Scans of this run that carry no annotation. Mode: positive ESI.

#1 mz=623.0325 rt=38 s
DOMINANT (above 20% of base peak) at m/z 393.973; 475.994; 477.987; 540.005; 558.016; 623.031.
INTERMEDIATE (5-20%) at m/z 125.992; 245.938; 247.934; 267.945; 269.937; 287.950; 289.944; 290.930; 291.942; 311.950; 329.958; 331.955; 333.949; 351.963; 391.980; 395.966; 413.982; 415.971; 455.983; 457.981; 541.004; 559.017.

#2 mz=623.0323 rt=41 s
DOMINANT (above 20% of base peak) at m/z 393.970; 475.993; 477.986; 540.006; 558.015; 623.030.
INTERMEDIATE (5-20%) at m/z 125.994; 247.934; 267.944; 269.939; 274.936; 287.948; 289.946; 290.932; 291.945; 309.950; 311.949; 329.960; 331.954; 351.962; 371.969; 373.960; 413.974; 415.969; 455.985; 457.982; 541.006.
MINOR (below 5%) at m/z 353.956.

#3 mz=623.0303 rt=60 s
DOMINANT (above 20% of base peak) at m/z 393.971; 455.987; 475.994; 477.989; 540.004; 558.015; 623.031.
INTERMEDIATE (5-20%) at m/z 125.991; 245.937; 267.942; 269.938; 274.935; 287.951; 289.948; 290.929; 291.941; 311.952; 329.959; 331.956; 333.955; 349.963; 351.962; 373.965; 413.978; 415.973; 457.982; 478.981; 541.005.

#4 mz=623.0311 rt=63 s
DOMINANT (above 20% of base peak) at m/z 331.955; 393.971; 455.988; 475.992; 477.990; 540.006; 558.016; 623.031.
INTERMEDIATE (5-20%) at m/z 125.991; 245.938; 247.935; 267.943; 269.942; 274.934; 287.949; 289.946; 290.931; 291.938; 311.949; 329.961; 349.965; 351.964; 353.955; 413.974; 415.976; 478.988; 494.007; 541.008.

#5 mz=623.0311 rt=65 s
DOMINANT (above 20% of base peak) at m/z 393.971; 455.985; 475.991; 477.989; 540.005; 558.017; 623.030.
INTERMEDIATE (5-20%) at m/z 125.994; 204.976; 245.937; 247.934; 269.939; 274.935; 287.953; 289.947; 290.932; 291.940; 309.954; 311.948; 329.963; 331.953; 333.949; 351.962; 353.958; 373.968; 413.977; 415.972; 541.009.

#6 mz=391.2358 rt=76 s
DOMINANT (above 20% of base peak) at m/z 177.091.
INTERMEDIATE (5-20%) at m/z 149.028; 178.090; 207.104; 253.142; 267.080; 283.157; 309.143; 329.078.

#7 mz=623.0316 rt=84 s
DOMINANT (above 20% of base peak) at m/z 393.971; 413.979; 455.988; 477.987; 540.005; 558.017; 623.031.
INTERMEDIATE (5-20%) at m/z 125.991; 245.940; 246.926; 247.932; 267.946; 269.941; 274.939; 287.949; 289.948; 290.932; 329.961; 331.956; 333.951; 349.965; 351.961; 353.958; 373.965; 415.970; 457.984; 475.992; 541.013.

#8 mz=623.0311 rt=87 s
DOMINANT (above 20% of base peak) at m/z 393.971; 477.989; 540.005; 558.016; 623.030.
INTERMEDIATE (5-20%) at m/z 125.991; 245.943; 247.937; 267.946; 269.938; 287.951; 289.946; 290.933; 329.963; 331.956; 333.954; 351.963; 352.946; 413.978; 415.973; 455.990; 475.994; 541.009.
MINOR (below 5%) at m/z 246.922; 274.934; 291.935; 309.955; 457.984.

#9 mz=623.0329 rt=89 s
DOMINANT (above 20% of base peak) at m/z 393.971; 413.977; 455.987; 475.995; 477.988; 540.004; 558.016; 623.032.
INTERMEDIATE (5-20%) at m/z 125.991; 245.938; 247.933; 267.947; 269.941; 287.952; 289.949; 290.928; 291.944; 309.955; 329.962; 331.958; 349.963; 351.960; 353.955; 373.966; 391.978; 415.972; 457.980; 541.005.

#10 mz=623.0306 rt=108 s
DOMINANT (above 20% of base peak) at m/z 393.972; 475.994; 477.988; 540.004; 558.015; 623.030.
INTERMEDIATE (5-20%) at m/z 125.989; 245.940; 247.937; 248.921; 248.985; 267.944; 269.940; 274.933; 287.950; 289.949; 290.929; 291.937; 331.954; 333.950; 349.964; 351.963; 353.961; 413.978; 415.973; 455.990; 494.005; 541.005.

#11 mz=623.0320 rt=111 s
DOMINANT (above 20% of base peak) at m/z 393.971; 475.993; 477.986; 540.005; 558.016; 623.031.
INTERMEDIATE (5-20%) at m/z 125.991; 245.941; 247.934; 267.943; 269.942; 274.933; 285.950; 287.949; 289.946; 290.928; 291.941; 309.956; 311.953; 329.960; 331.953; 351.961; 352.944; 395.963; 413.979; 415.971; 455.986; 541.008.

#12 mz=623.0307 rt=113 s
DOMINANT (above 20% of base peak) at m/z 393.969; 477.991; 540.005; 558.018; 623.032.
INTERMEDIATE (5-20%) at m/z 125.993; 245.941; 247.936; 269.943; 274.933; 287.953; 289.948; 290.930; 291.941; 292.930; 329.960; 331.958; 333.951; 351.964; 373.964; 413.981; 415.974; 455.986; 457.986; 475.995; 541.009; 559.018.
MINOR (below 5%) at m/z 478.989.

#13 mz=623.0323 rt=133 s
DOMINANT (above 20% of base peak) at m/z 393.969; 475.992; 477.989; 540.004; 558.017; 623.031.
INTERMEDIATE (5-20%) at m/z 125.993; 243.942; 245.940; 247.934; 267.945; 269.939; 274.939; 287.953; 289.944; 290.931; 309.954; 311.948; 329.960; 331.957; 351.961; 353.956; 413.978; 415.973; 455.985; 457.978; 541.008; 602.019.

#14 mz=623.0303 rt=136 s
DOMINANT (above 20% of base peak) at m/z 393.971; 475.993; 477.988; 540.006; 558.016; 623.030.
INTERMEDIATE (5-20%) at m/z 125.991; 245.942; 247.935; 267.944; 269.939; 274.936; 287.951; 289.945; 290.930; 291.938; 309.954; 311.951; 329.961; 331.958; 351.963; 353.957; 413.977; 415.974; 455.986; 457.983; 541.005.
MINOR (below 5%) at m/z 349.966.

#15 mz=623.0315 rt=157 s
DOMINANT (above 20% of base peak) at m/z 331.952; 393.971; 477.990; 540.006; 558.017; 623.033.
INTERMEDIATE (5-20%) at m/z 125.991; 245.942; 247.933; 269.943; 274.938; 287.951; 289.950; 290.927; 291.939; 309.952; 311.953; 329.958; 333.951; 351.962; 352.948; 353.963; 395.967; 413.980; 415.968; 455.988; 475.991; 541.010.

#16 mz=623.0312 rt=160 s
DOMINANT (above 20% of base peak) at m/z 393.974; 475.991; 477.989; 540.006; 558.013; 623.032.
INTERMEDIATE (5-20%) at m/z 125.994; 204.975; 212.917; 245.941; 247.936; 250.914; 269.938; 274.932; 287.947; 289.946; 290.935; 309.954; 329.962; 331.959; 351.959; 353.955; 373.966; 413.978; 415.973; 455.987; 478.984; 541.005.

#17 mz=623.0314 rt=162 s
DOMINANT (above 20% of base peak) at m/z 393.970; 475.993; 477.989; 540.005; 558.016; 623.031.
INTERMEDIATE (5-20%) at m/z 125.991; 204.977; 245.939; 247.935; 267.942; 269.942; 274.935; 287.947; 289.944; 290.930; 309.952; 329.957; 331.956; 333.949; 351.960; 352.947; 353.960; 413.977; 415.967; 455.987; 457.982; 541.009.

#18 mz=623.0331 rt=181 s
DOMINANT (above 20% of base peak) at m/z 393.970; 455.985; 477.987; 540.004; 558.016; 623.030.
INTERMEDIATE (5-20%) at m/z 125.993; 204.971; 245.938; 247.934; 267.943; 269.942; 274.933; 287.949; 289.948; 290.928; 309.953; 331.956; 333.948; 351.960; 352.948; 373.966; 395.974; 413.976; 415.975; 457.981; 475.994; 541.004.

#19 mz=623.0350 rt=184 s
DOMINANT (above 20% of base peak) at m/z 393.971; 475.991; 477.987; 540.004; 558.014; 623.031.
INTERMEDIATE (5-20%) at m/z 125.993; 186.965; 245.940; 247.934; 267.946; 269.942; 274.936; 287.947; 289.947; 290.928; 291.941; 309.953; 329.961; 331.956; 351.962; 391.982; 395.972; 413.976; 415.971; 455.986; 457.988; 541.004.

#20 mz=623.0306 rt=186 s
DOMINANT (above 20% of base peak) at m/z 393.970; 475.994; 477.989; 540.005; 558.015; 623.033.
INTERMEDIATE (5-20%) at m/z 125.993; 182.967; 245.938; 247.933; 248.980; 267.946; 269.939; 274.934; 287.950; 289.947; 290.934; 311.953; 329.960; 331.955; 351.962; 352.953; 353.961; 413.976; 415.970; 455.986; 457.982; 541.011.

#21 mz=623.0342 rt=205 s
DOMINANT (above 20% of base peak) at m/z 393.971; 477.988; 540.003; 558.013; 623.030.
INTERMEDIATE (5-20%) at m/z 125.992; 245.942; 248.921; 269.939; 274.934; 287.951; 289.944; 290.929; 291.940; 311.950; 329.963; 331.954; 333.952; 351.959; 413.980; 415.975; 455.986; 457.987; 475.993; 541.010.
MINOR (below 5%) at m/z 186.963; 247.936; 267.943.

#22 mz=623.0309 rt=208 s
DOMINANT (above 20% of base peak) at m/z 393.969; 455.986; 477.989; 540.004; 558.014; 623.032.
INTERMEDIATE (5-20%) at m/z 125.991; 186.964; 245.935; 247.933; 267.945; 269.940; 274.934; 287.948; 289.947; 290.931; 291.945; 309.951; 311.951; 331.956; 333.952; 351.962; 353.954; 413.977; 415.974; 457.985; 475.990; 541.011.

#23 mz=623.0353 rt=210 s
DOMINANT (above 20% of base peak) at m/z 393.970; 475.995; 477.989; 540.006; 558.019; 623.032.
INTERMEDIATE (5-20%) at m/z 125.992; 168.001; 204.977; 245.941; 247.933; 269.939; 287.951; 289.950; 290.933; 291.944; 309.952; 311.947; 329.965; 331.957; 333.952; 351.959; 373.965; 413.977; 415.974; 455.987; 457.984; 541.010.

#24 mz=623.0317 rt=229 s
DOMINANT (above 20% of base peak) at m/z 393.971; 475.993; 477.989; 540.004; 558.015; 623.032.
INTERMEDIATE (5-20%) at m/z 204.976; 243.943; 245.935; 247.936; 267.945; 269.943; 274.933; 287.949; 289.946; 290.931; 311.950; 329.959; 331.954; 333.952; 351.960; 373.972; 413.977; 415.972; 455.987; 457.979; 478.982; 541.005.

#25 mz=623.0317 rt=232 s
DOMINANT (above 20% of base peak) at m/z 393.972; 475.991; 477.989; 540.004; 558.016; 623.030.
INTERMEDIATE (5-20%) at m/z 245.940; 247.933; 269.941; 287.950; 289.946; 290.930; 291.942; 309.956; 329.963; 331.956; 349.963; 351.963; 352.945; 373.966; 391.972; 413.975; 415.972; 416.964; 455.989; 457.981; 478.987; 541.005.

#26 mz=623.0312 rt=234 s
DOMINANT (above 20% of base peak) at m/z 393.972; 477.990; 540.006; 558.018; 623.033.
INTERMEDIATE (5-20%) at m/z 125.992; 245.937; 247.935; 269.940; 274.937; 287.949; 288.936; 289.947; 290.931; 291.941; 292.926; 311.946; 329.964; 331.956; 351.961; 373.969; 413.977; 415.973; 455.991; 457.983; 475.995; 478.980; 541.012.

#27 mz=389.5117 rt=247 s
DOMINANT (above 20% of base peak) at m/z 177.092; 207.103.
INTERMEDIATE (5-20%) at m/z 177.011; 178.088; 253.144; 283.152; 284.156.
MINOR (below 5%) at m/z 149.028.

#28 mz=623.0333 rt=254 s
DOMINANT (above 20% of base peak) at m/z 331.957; 393.970; 415.972; 455.987; 475.990; 477.987; 540.005; 558.015; 623.030.
INTERMEDIATE (5-20%) at m/z 125.994; 204.971; 206.971; 245.937; 246.927; 269.940; 274.935; 287.950; 289.946; 290.927; 292.927; 311.956; 329.963; 351.965; 395.969; 413.979; 457.981; 478.985; 541.010.

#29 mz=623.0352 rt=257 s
DOMINANT (above 20% of base peak) at m/z 393.969; 477.988; 540.006; 558.014; 623.033.
INTERMEDIATE (5-20%) at m/z 125.994; 204.976; 245.943; 269.941; 274.935; 287.949; 289.947; 290.933; 311.954; 329.961; 331.956; 351.962; 352.948; 353.959; 413.977; 415.970; 455.984; 475.993; 478.991; 494.002; 541.008.
MINOR (below 5%) at m/z 309.952; 373.967.

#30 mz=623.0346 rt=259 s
DOMINANT (above 20% of base peak) at m/z 393.972; 477.988; 540.005; 558.013; 623.034.
INTERMEDIATE (5-20%) at m/z 125.992; 204.975; 245.935; 269.937; 274.933; 287.947; 289.948; 290.929; 291.943; 311.949; 329.961; 331.956; 351.965; 413.975; 415.972; 455.985; 457.985; 475.996; 541.011.
MINOR (below 5%) at m/z 248.978; 267.943; 268.988; 391.978.

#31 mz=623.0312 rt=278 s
DOMINANT (above 20% of base peak) at m/z 331.955; 413.975; 475.993; 477.989; 540.005; 558.017; 623.031.
INTERMEDIATE (5-20%) at m/z 245.934; 247.934; 267.943; 269.936; 270.935; 274.934; 287.951; 289.949; 290.930; 291.939; 309.959; 311.951; 329.962; 351.960; 371.976; 373.964; 393.971; 415.978; 455.988; 457.986; 541.010.

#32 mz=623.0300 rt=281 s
DOMINANT (above 20% of base peak) at m/z 393.970; 477.987; 540.005; 558.018; 623.030.
INTERMEDIATE (5-20%) at m/z 125.991; 204.977; 247.935; 267.948; 269.939; 287.950; 289.947; 291.938; 292.928; 309.955; 311.952; 329.962; 331.958; 351.960; 353.964; 395.964; 413.974; 415.974; 455.986; 457.984; 475.991; 478.988; 541.009.

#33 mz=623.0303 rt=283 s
DOMINANT (above 20% of base peak) at m/z 393.969; 455.988; 477.989; 540.006; 558.015; 623.030.
INTERMEDIATE (5-20%) at m/z 125.992; 204.974; 245.939; 247.936; 267.944; 269.938; 274.937; 287.947; 289.944; 290.929; 309.957; 311.957; 329.957; 331.955; 333.951; 351.964; 395.969; 413.979; 415.978; 475.993; 478.983; 541.005.

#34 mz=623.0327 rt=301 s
DOMINANT (above 20% of base peak) at m/z 393.972; 455.985; 475.993; 477.990; 540.007; 558.015; 623.031.
INTERMEDIATE (5-20%) at m/z 125.991; 245.939; 247.937; 267.943; 269.935; 274.936; 287.949; 289.948; 290.929; 291.937; 309.951; 311.948; 329.960; 331.954; 333.943; 351.960; 373.961; 413.978; 415.976; 457.978; 541.009.

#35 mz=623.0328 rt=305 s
DOMINANT (above 20% of base peak) at m/z 475.989; 477.990; 540.006; 558.019; 623.032.
INTERMEDIATE (5-20%) at m/z 125.993; 245.942; 246.928; 267.945; 269.941; 287.952; 289.944; 290.929; 311.949; 329.958; 331.955; 333.947; 349.962; 351.964; 352.947; 353.956; 373.972; 393.969; 413.979; 415.977; 455.989; 478.989; 541.010.

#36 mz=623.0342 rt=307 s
DOMINANT (above 20% of base peak) at m/z 393.970; 475.998; 477.990; 540.007; 558.017; 623.031.
INTERMEDIATE (5-20%) at m/z 125.992; 245.940; 247.936; 269.944; 274.935; 285.951; 287.948; 289.948; 290.930; 291.944; 311.948; 329.964; 331.958; 351.962; 353.957; 395.966; 413.980; 415.974; 416.959; 455.988; 457.987; 541.014.

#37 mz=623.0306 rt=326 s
DOMINANT (above 20% of base peak) at m/z 393.970; 477.994; 540.005; 558.014; 623.029.
INTERMEDIATE (5-20%) at m/z 212.918; 245.941; 247.933; 267.944; 269.937; 274.932; 287.952; 289.945; 290.931; 309.953; 329.967; 331.956; 351.960; 352.946; 353.956; 391.975; 413.978; 415.975; 455.988; 457.986; 475.993; 476.996; 541.006.

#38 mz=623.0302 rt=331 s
DOMINANT (above 20% of base peak) at m/z 393.971; 455.987; 475.991; 477.991; 540.006; 558.017; 623.032.
INTERMEDIATE (5-20%) at m/z 125.993; 168.001; 250.915; 269.943; 274.936; 287.950; 288.930; 289.947; 290.932; 291.938; 311.952; 329.965; 331.956; 351.961; 352.950; 413.980; 415.977; 416.956; 457.977; 541.003; 559.017.

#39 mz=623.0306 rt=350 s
DOMINANT (above 20% of base peak) at m/z 289.945; 331.955; 393.970; 475.997; 477.988; 540.008; 558.015; 623.031.
INTERMEDIATE (5-20%) at m/z 245.940; 247.932; 269.938; 274.935; 287.947; 288.938; 290.932; 291.941; 309.957; 311.950; 329.963; 351.961; 353.954; 373.969; 395.969; 413.978; 415.970; 455.987; 541.008; 559.017.

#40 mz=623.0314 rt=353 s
DOMINANT (above 20% of base peak) at m/z 475.995; 477.989; 540.004; 558.014; 623.031.
INTERMEDIATE (5-20%) at m/z 245.941; 246.928; 267.946; 269.943; 274.935; 285.955; 287.947; 289.944; 290.928; 291.942; 311.952; 329.962; 331.957; 351.961; 353.955; 393.971; 395.972; 413.982; 415.975; 455.987; 457.990; 541.007.
MINOR (below 5%) at m/z 394.969.

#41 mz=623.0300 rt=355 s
DOMINANT (above 20% of base peak) at m/z 393.972; 455.988; 475.997; 477.989; 540.006; 558.016; 623.029.
INTERMEDIATE (5-20%) at m/z 125.995; 245.938; 267.942; 269.943; 274.937; 285.954; 287.949; 289.949; 290.931; 291.942; 292.924; 309.953; 329.957; 331.958; 349.963; 351.966; 352.939; 353.957; 413.974; 415.972; 541.011.

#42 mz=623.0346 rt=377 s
DOMINANT (above 20% of base peak) at m/z 331.954; 393.973; 413.973; 455.988; 477.989; 540.007; 558.018; 623.030.
INTERMEDIATE (5-20%) at m/z 125.994; 243.946; 245.936; 246.925; 247.934; 269.937; 274.933; 287.948; 289.944; 290.926; 291.940; 309.952; 329.959; 351.964; 353.968; 411.981; 415.967; 475.989; 478.988; 541.008.

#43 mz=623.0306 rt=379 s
DOMINANT (above 20% of base peak) at m/z 393.969; 455.988; 475.995; 477.990; 540.004; 558.015; 623.031.
INTERMEDIATE (5-20%) at m/z 125.994; 245.938; 246.924; 247.936; 267.941; 269.940; 287.950; 288.927; 289.944; 291.940; 309.950; 311.951; 329.962; 331.952; 333.955; 351.962; 373.967; 413.981; 415.973; 541.009; 559.013.

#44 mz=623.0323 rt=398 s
DOMINANT (above 20% of base peak) at m/z 331.954; 393.974; 455.988; 475.995; 477.990; 540.007; 558.012; 623.033.
INTERMEDIATE (5-20%) at m/z 125.994; 247.937; 269.945; 274.936; 285.953; 287.952; 289.943; 290.930; 309.951; 311.946; 349.972; 351.968; 353.957; 373.966; 395.966; 413.979; 415.976; 457.985; 541.017; 559.014.

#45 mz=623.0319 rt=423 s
DOMINANT (above 20% of base peak) at m/z 331.955; 393.971; 455.985; 475.994; 477.986; 540.008; 558.016; 623.031.
INTERMEDIATE (5-20%) at m/z 125.991; 206.974; 226.975; 245.940; 246.928; 269.941; 274.931; 287.946; 288.933; 289.943; 290.928; 291.941; 311.946; 332.947; 333.953; 349.969; 351.961; 413.978; 415.974; 541.003.

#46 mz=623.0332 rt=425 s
DOMINANT (above 20% of base peak) at m/z 289.944; 331.954; 393.972; 475.996; 477.991; 540.006; 558.015; 623.030.
INTERMEDIATE (5-20%) at m/z 125.991; 244.927; 245.940; 267.946; 269.943; 287.949; 290.931; 291.937; 309.957; 311.948; 329.961; 333.948; 349.968; 351.963; 391.977; 413.980; 415.972; 455.985; 457.985; 541.010.

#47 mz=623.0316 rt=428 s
DOMINANT (above 20% of base peak) at m/z 393.972; 413.980; 475.993; 477.989; 540.005; 558.015; 623.030.
INTERMEDIATE (5-20%) at m/z 125.993; 245.940; 246.923; 247.936; 269.936; 274.935; 287.952; 289.947; 290.927; 291.942; 311.954; 331.958; 333.956; 351.964; 352.949; 353.957; 354.947; 391.972; 415.975; 455.987; 541.003.

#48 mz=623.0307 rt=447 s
DOMINANT (above 20% of base peak) at m/z 331.956; 393.973; 415.973; 475.992; 477.989; 540.003; 558.021; 623.033.
INTERMEDIATE (5-20%) at m/z 125.990; 206.971; 247.932; 248.924; 274.937; 287.947; 289.946; 290.932; 291.939; 292.930; 311.953; 329.958; 333.953; 351.960; 373.966; 391.967; 413.974; 455.990; 478.987; 541.015.

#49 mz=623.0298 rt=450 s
DOMINANT (above 20% of base peak) at m/z 393.973; 477.985; 540.006; 558.012; 623.031.
INTERMEDIATE (5-20%) at m/z 125.991; 167.999; 245.942; 247.940; 248.988; 267.947; 269.941; 274.938; 287.952; 289.945; 290.931; 291.941; 309.956; 311.947; 331.957; 351.961; 353.957; 413.977; 415.969; 455.987; 457.988; 475.998; 541.006.

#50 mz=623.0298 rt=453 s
DOMINANT (above 20% of base peak) at m/z 393.974; 475.994; 477.988; 540.002; 558.014; 623.030.
INTERMEDIATE (5-20%) at m/z 125.992; 186.966; 245.937; 247.939; 269.940; 274.938; 285.960; 287.949; 289.946; 290.928; 329.961; 331.958; 333.954; 351.964; 353.954; 373.965; 413.978; 415.970; 455.985; 478.997; 541.008; 559.014.

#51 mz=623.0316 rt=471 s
DOMINANT (above 20% of base peak) at m/z 393.972; 475.995; 477.990; 540.007; 558.019; 623.034.
INTERMEDIATE (5-20%) at m/z 125.991; 168.004; 186.964; 245.943; 247.938; 267.944; 269.942; 274.935; 287.951; 289.945; 290.927; 291.945; 292.924; 309.957; 331.957; 351.961; 373.978; 413.981; 415.978; 455.991; 457.985; 541.005.

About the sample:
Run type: blank
Data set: 3D Nightshades Soils, Blanks, Standards
